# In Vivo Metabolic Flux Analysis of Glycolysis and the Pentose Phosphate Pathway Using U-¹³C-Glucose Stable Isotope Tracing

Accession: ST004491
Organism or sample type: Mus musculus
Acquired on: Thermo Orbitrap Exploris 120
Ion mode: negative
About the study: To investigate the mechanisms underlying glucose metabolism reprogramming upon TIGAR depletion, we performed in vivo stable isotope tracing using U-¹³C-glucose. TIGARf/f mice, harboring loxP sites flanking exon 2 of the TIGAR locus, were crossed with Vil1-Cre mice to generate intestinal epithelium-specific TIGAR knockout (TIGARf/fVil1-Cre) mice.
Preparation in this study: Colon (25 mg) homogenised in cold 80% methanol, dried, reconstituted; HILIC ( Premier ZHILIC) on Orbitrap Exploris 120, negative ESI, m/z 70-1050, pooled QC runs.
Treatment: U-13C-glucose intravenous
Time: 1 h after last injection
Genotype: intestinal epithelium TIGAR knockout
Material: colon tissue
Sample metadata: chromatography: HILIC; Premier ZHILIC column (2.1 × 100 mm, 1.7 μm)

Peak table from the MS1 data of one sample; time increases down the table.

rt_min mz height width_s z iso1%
5.62 781.0308 7.4e5 2 1 20
5.62 116.0070 6.7e5 1 - -
5.62 326.9889 4.3e5 2 - -
5.62 232.0219 3.1e5 2 - -
5.62 80.9633 2.6e5 3 - -
5.62 202.0788 1.4e6 7 - -
5.62 197.8950 1.3e6 3 - -
5.63 136.0242 5.3e5 1 1 14
5.63 117.0103 6.2e5 1 - -
5.64 616.1499 1.8e6 2 1 50
5.64 290.0882 1.4e6 2 - -
5.64 391.0751 1.2e6 2 - -
5.64 89.0244 1.2e6 1 - -
5.64 619.1600 8.9e5 2 1 24
5.64 322.0445 7.1e5 2 1 10
5.64 429.0312 6.3e5 3 - -
5.64 618.1567 6.2e5 2 - -
5.64 291.0915 5.6e5 2 - -
5.64 394.0851 5.4e5 2 1 25
5.64 293.0983 4.1e5 2 - -
5.64 292.0949 3.2e5 2 - -
5.64 645.9216 2.9e5 2 - -
5.64 296.1083 2.8e5 2 - -
5.64 294.1016 2.3e5 2 - -
5.64 711.1165 2.2e5 2 1 49
5.64 71.0139 2.0e6 2 - -
5.64 615.1464 1.7e6 2 - -
5.64 176.9265 1.1e6 3 - -
5.64 523.9990 1.0e6 2 1 22
5.64 203.0866 8.1e5 7 - -
5.64 392.0785 5.4e5 2 - -
5.64 134.0472 5.2e5 5 - -
5.64 393.0819 4.0e5 2 - -
5.64 621.9758 3.6e5 2 - -
5.64 96.9601 1.9e6 1 - -
5.64 370.0544 1.2e6 2 1 31
5.64 431.0388 4.1e5 2 1 15
5.64 373.0645 4.1e5 2 1 40
5.64 659.9321 3.0e5 2 - -
5.65 191.0197 1.5e6 1 - -
5.65 89.0244 1.4e6 2 - -
5.65 853.0513 1.3e6 2 1 34
5.65 545.9810 1.1e6 2 1 15
5.65 231.0275 4.6e5 2 1 16
5.65 561.9551 3.9e5 2 - -
5.65 430.0356 2.9e5 2 - -
5.65 135.0299 1.7e6 2 - -
5.65 136.0243 8.2e5 8 - -
5.65 72.9931 6.7e5 13 - -
5.65 643.9580 6.7e5 2 1 15
5.65 204.9990 3.3e5 2 - -
5.65 118.0138 2.8e5 7 - -
5.65 296.8202 2.4e5 2 - -
5.66 279.5665 2.6e5 3 - -
5.66 527.9051 2.1e5 1 - -
5.66 168.9812 8.8e5 2 - -
5.66 637.0578 6.3e5 2 1 16
5.66 563.0321 4.3e5 1 1 29
5.66 427.9641 3.3e5 1 - -
5.66 659.0397 2.4e5 1 - -
5.66 296.8948 2.1e5 3 - -
5.67 308.0055 1.0e6 4 - -
5.67 179.0561 5.5e5 2 - -
5.67 323.0286 5.3e5 3 - -
5.67 405.9823 4.5e5 2 - -
5.67 201.0710 4.3e5 7 - -
5.67 639.0003 2.6e5 1 - -
5.67 117.0104 9.2e5 9 - -
5.67 617.0182 3.4e5 1 - -
5.67 541.0233 2.2e5 3 - -
5.68 519.0412 1.7e6 3 1 11
5.68 89.0244 1.5e6 1 - -
5.68 485.1017 4.6e5 3 1 30
5.68 340.9370 3.3e5 2 - -
5.68 828.0542 2.6e5 2 - -
5.68 120.9809 8.9e5 2 - -
5.68 452.0477 6.2e5 2 - -
5.68 271.9843 2.5e5 2 - -
5.68 663.0834 2.2e5 2 - -
5.68 90.0278 2.1e5 8 - -
5.68 112.0517 1.0e6 8 - -
5.68 941.1124 8.1e5 2 1 26
5.68 200.9472 3.2e5 2 - -
5.68 865.1178 2.9e5 2 1 27
5.68 320.9782 2.0e5 2 - -
5.69 535.0372 2.0e6 2 1 26
5.69 192.0180 1.9e6 2 1 5
5.69 501.0307 1.4e6 2 1 8
5.69 730.0770 1.2e6 2 - -
5.69 387.9717 3.6e5 2 - -
5.69 712.0661 3.1e5 2 - -
5.69 614.0893 2.6e5 2 - -
5.69 892.1256 2.4e5 2 - -
5.69 997.6418 2.3e5 1 - -
5.69 403.0538 2.3e5 2 - -
5.69 538.0469 2.1e5 2 - -
5.69 232.0105 2.1e5 2 - -
5.69 89.0244 1.6e6 1 - -
5.69 654.0820 3.7e5 2 1 21
5.70 111.0088 1.7e6 1 - -
